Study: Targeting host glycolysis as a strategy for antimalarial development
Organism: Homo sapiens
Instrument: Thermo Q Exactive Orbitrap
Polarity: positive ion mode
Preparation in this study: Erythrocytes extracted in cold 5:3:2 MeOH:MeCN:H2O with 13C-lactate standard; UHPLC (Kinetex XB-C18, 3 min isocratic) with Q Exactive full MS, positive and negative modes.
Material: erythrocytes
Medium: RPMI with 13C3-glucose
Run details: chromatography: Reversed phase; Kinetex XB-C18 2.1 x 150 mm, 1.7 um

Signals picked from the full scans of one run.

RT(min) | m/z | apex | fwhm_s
2.02 | 105.935 | 1.1e5 | 30
2.02 | 194.941 | 1.0e5 | 7
2.02 | 262.858 | 1.0e5 | 10
2.02 | 306.892 | 9.9e4 | 5
2.02 | 97.970 | 9.8e4 | 8
2.02 | 276.873 | 9.4e4 | 6
2.02 | 148.039 | 9.3e4 | 10
2.03 | 139.963 | 2.6e5 | 19
2.03 | 165.983 | 2.4e5 | 19
2.03 | 204.967 | 2.1e5 | 52
2.03 | 142.959 | 1.8e5 | 11
2.03 | 109.001 | 1.5e5 | 11
2.03 | 194.436 | 1.4e5 | 6
2.03 | 276.897 | 1.4e5 | 25
2.03 | 177.949 | 1.4e5 | 17
2.03 | 157.974 | 1.4e5 | 29
2.03 | 299.889 | 1.2e5 | 10
2.03 | 317.900 | 1.1e5 | 11
2.03 | 119.957 | 1.0e5 | 8
2.03 | 174.977 | 1.0e5 | 50
2.03 | 101.012 | 1.0e5 | 4
2.03 | 165.091 | 7.8e4 | 9
2.04 | 142.991 | 1.7e5 | 11
2.04 | 87.005 | 1.6e5 | 17
2.04 | 112.040 | 9.8e4 | 8
2.05 | 301.888 | 2.5e5 | 11
2.05 | 159.962 | 2.4e5 | 37
2.05 | 223.988 | 2.4e5 | 15
2.05 | 293.855 | 2.4e5 | 8
2.05 | 217.957 | 2.4e5 | 22
2.05 | 72.938 | 2.3e5 | 51
2.05 | 133.930 | 2.3e5 | 11
2.05 | 175.942 | 2.3e5 | 14
2.05 | 198.957 | 2.2e5 | 14
2.05 | 241.884 | 2.1e5 | 19
2.05 | 166.943 | 1.8e5 | 16
2.05 | 112.956 | 1.8e5 | 23
2.05 | 149.961 | 1.6e5 | 12
2.05 | 221.948 | 1.5e5 | 22
2.05 | 129.979 | 1.4e5 | 57
2.05 | 133.927 | 1.3e5 | 9
2.05 | 254.378 | 1.3e5 | 4
2.05 | 99.014 | 1.2e5 | 11
2.05 | 278.872 | 1.1e5 | 6
2.05 | 174.953 | 1.1e5 | 12
2.05 | 100.957 | 1.1e5 | 15
2.05 | 135.928 | 1.1e5 | 15
2.05 | 158.955 | 1.0e5 | 24
2.05 | 143.981 | 9.2e4 | 8
2.06 | 193.987 | 1.3e5 | 29
2.06 | 96.962 | 1.2e5 | 36
2.07 | 98.014 | 2.1e5 | 27
2.07 | 111.985 | 1.8e5 | 48
2.07 | 129.954 | 1.3e5 | 47
2.07 | 128.514 | 1.1e5 | 7
2.08 | 108.959 | 1.8e5 | 20
2.08 | 130.123 | 7.8e4 | 4
2.09 | 114.957 | 2.0e5 | 13
2.09 | 273.892 | 1.9e5 | 13
2.09 | 179.972 | 1.6e5 | 52
2.09 | 271.894 | 1.1e5 | 11
2.09 | 100.933 | 9.9e4 | 4
2.09 | 78.000 | 9.2e4 | 16
2.09 | 120.981 | 7.8e4 | 4
2.09 | 74.063 | 7.2e4 | 12
2.10 | 176.038 | 1.8e5 | 12
2.10 | 135.970 | 1.5e5 | 19
2.10 | 123.946 | 9.8e4 | 10
2.10 | 169.998 | 8.6e4 | 4
2.10 | 219.054 | 8.3e4 | 3
2.12 | 213.185 | 9.8e4 | 4
2.12 | 144.966 | 8.2e4 | 10
2.13 | 88.005 | 1.4e5 | 13
2.14 | 101.509 | 2.2e5 | 24
2.15 | 150.063 | 7.3e4 | 5
2.16 | 79.042 | 1.3e5 | 9
2.16 | 79.045 | 9.7e4 | 3
2.16 | 152.995 | 9.6e4 | 6
2.16 | 140.082 | 9.1e4 | 5
2.17 | 164.079 | 7.2e4 | 5
2.18 | 236.939 | 2.1e5 | 53
2.18 | 147.044 | 8.1e4 | 4
2.18 | 97.970 | 7.3e4 | 6
2.18 | 120.024 | 7.2e4 | 8
2.18 | 77.071 | 6.8e4 | 4
2.19 | 258.887 | 2.8e5 | 53
2.19 | 217.003 | 1.8e5 | 54
2.19 | 193.159 | 9.1e4 | 10
2.19 | 164.071 | 8.5e4 | 12
2.19 | 126.103 | 8.4e4 | 8
2.19 | 73.029 | 7.0e4 | 11
2.21 | 108.518 | 6.8e4 | 5
2.22 | 173.079 | 8.9e4 | 6
2.22 | 146.060 | 7.9e4 | 7
2.22 | 176.985 | 7.9e4 | 10
2.22 | 119.082 | 7.2e4 | 12
2.22 | 131.968 | 6.7e4 | 6
2.24 | 81.020 | 1.3e5 | 10
2.24 | 195.065 | 8.2e4 | 14
2.25 | 233.113 | 9.0e4 | 3
2.25 | 227.201 | 7.5e4 | 5
2.25 | 138.066 | 6.1e4 | 3
2.27 | 122.060 | 1.9e5 | 4
2.27 | 139.018 | 7.8e4 | 10
2.27 | 169.998 | 7.6e4 | 12
2.27 | 127.123 | 7.4e4 | 6
2.28 | 169.159 | 8.3e4 | 19
2.28 | 217.159 | 6.3e4 | 5
2.29 | 183.175 | 6.6e4 | 5
2.30 | 213.941 | 7.5e4 | 5
2.30 | 109.001 | 5.9e4 | 6
2.31 | 99.092 | 8.8e4 | 12
2.31 | 209.964 | 8.3e4 | 7
2.31 | 221.948 | 7.2e4 | 5
2.32 | 163.060 | 7.3e4 | 8
2.33 | 155.070 | 7.0e4 | 16
2.34 | 221.941 | 1.1e5 | 4
2.34 | 144.081 | 7.0e4 | 7
2.34 | 77.071 | 6.6e4 | 3
2.35 | 246.977 | 8.7e4 | 19
2.35 | 166.070 | 7.0e4 | 12
2.35 | 167.070 | 6.7e4 | 9
2.35 | 324.217 | 6.2e4 | 4
2.36 | 118.508 | 1.7e5 | 20
2.37 | 128.082 | 7.3e4 | 9
2.37 | 154.942 | 6.5e4 | 5
2.38 | 122.020 | 6.9e4 | 5
2.38 | 164.079 | 5.8e4 | 4
2.39 | 100.113 | 6.2e4 | 5
2.41 | 161.961 | 8.7e4 | 5
2.41 | 131.086 | 8.2e4 | 16
2.41 | 144.966 | 7.4e4 | 8
2.41 | 131.053 | 7.1e4 | 10
2.42 | 101.051 | 6.9e4 | 3
2.44 | 127.123 | 7.1e4 | 6
2.45 | 157.170 | 8.9e4 | 26
2.45 | 149.961 | 6.9e4 | 12
2.46 | 121.967 | 8.8e4 | 20
2.46 | 126.103 | 7.5e4 | 14
2.46 | 217.159 | 6.2e4 | 3
2.46 | 149.117 | 5.9e4 | 8
2.47 | 219.973 | 2.8e5 | 5
2.47 | 169.097 | 8.5e4 | 18
2.47 | 185.092 | 7.8e4 | 14
2.47 | 116.002 | 7.5e4 | 23
2.48 | 327.860 | 7.0e4 | 6
2.48 | 153.139 | 6.3e4 | 10
2.48 | 150.014 | 6.0e4 | 8
2.48 | 162.968 | 5.5e4 | 5
2.49 | 161.961 | 7.2e4 | 8
2.49 | 284.911 | 6.4e4 | 3
2.50 | 120.981 | 1.0e5 | 45
2.50 | 97.515 | 9.7e4 | 5
2.51 | 282.910 | 7.1e4 | 5
2.51 | 301.888 | 6.8e4 | 5
2.51 | 123.946 | 6.8e4 | 16
2.51 | 138.066 | 6.5e4 | 9
2.51 | 118.050 | 6.4e4 | 5
2.51 | 197.945 | 6.3e4 | 4
2.51 | 143.070 | 6.3e4 | 10
2.51 | 149.978 | 6.0e4 | 11
2.51 | 115.039 | 6.0e4 | 8
2.52 | 308.081 | 8.9e4 | 15
2.52 | 167.982 | 6.9e4 | 10
2.52 | 153.055 | 6.6e4 | 12
2.52 | 145.069 | 6.3e4 | 7
2.52 | 183.175 | 6.1e4 | 13
2.54 | 146.044 | 6.2e4 | 9
2.56 | 127.123 | 6.9e4 | 7
2.57 | 100.080 | 5.6e4 | 7
2.57 | 111.092 | 5.4e4 | 8
2.59 | 111.522 | 9.1e4 | 9
2.59 | 84.064 | 8.5e4 | 28
2.59 | 79.008 | 7.7e4 | 5
2.59 | 139.018 | 6.8e4 | 9
2.60 | 129.054 | 7.4e4 | 30
2.60 | 73.029 | 6.3e4 | 7
2.60 | 79.036 | 6.0e4 | 7
2.61 | 419.315 | 7.9e4 | 31
2.62 | 79.000 | 8.6e4 | 15
2.62 | 183.989 | 6.8e4 | 6
2.62 | 195.138 | 6.4e4 | 8
2.62 | 201.976 | 5.9e4 | 8
2.63 | 88.005 | 9.1e4 | 16
2.64 | 215.912 | 2.0e5 | 27
2.64 | 187.917 | 9.6e4 | 22
2.64 | 205.928 | 9.4e4 | 17
2.64 | 176.985 | 8.8e4 | 4
2.64 | 101.051 | 8.0e4 | 6
2.64 | 105.935 | 7.5e4 | 17
2.64 | 175.977 | 7.3e4 | 5
2.64 | 180.066 | 6.4e4 | 7
2.64 | 99.092 | 6.1e4 | 9
2.65 | 122.020 | 8.6e4 | 22
2.65 | 116.006 | 5.9e4 | 8
2.67 | 185.985 | 1.6e5 | 27
2.67 | 161.012 | 1.0e5 | 46
2.67 | 149.956 | 7.9e4 | 7
2.67 | 87.526 | 7.6e4 | 7
2.67 | 97.970 | 7.5e4 | 5
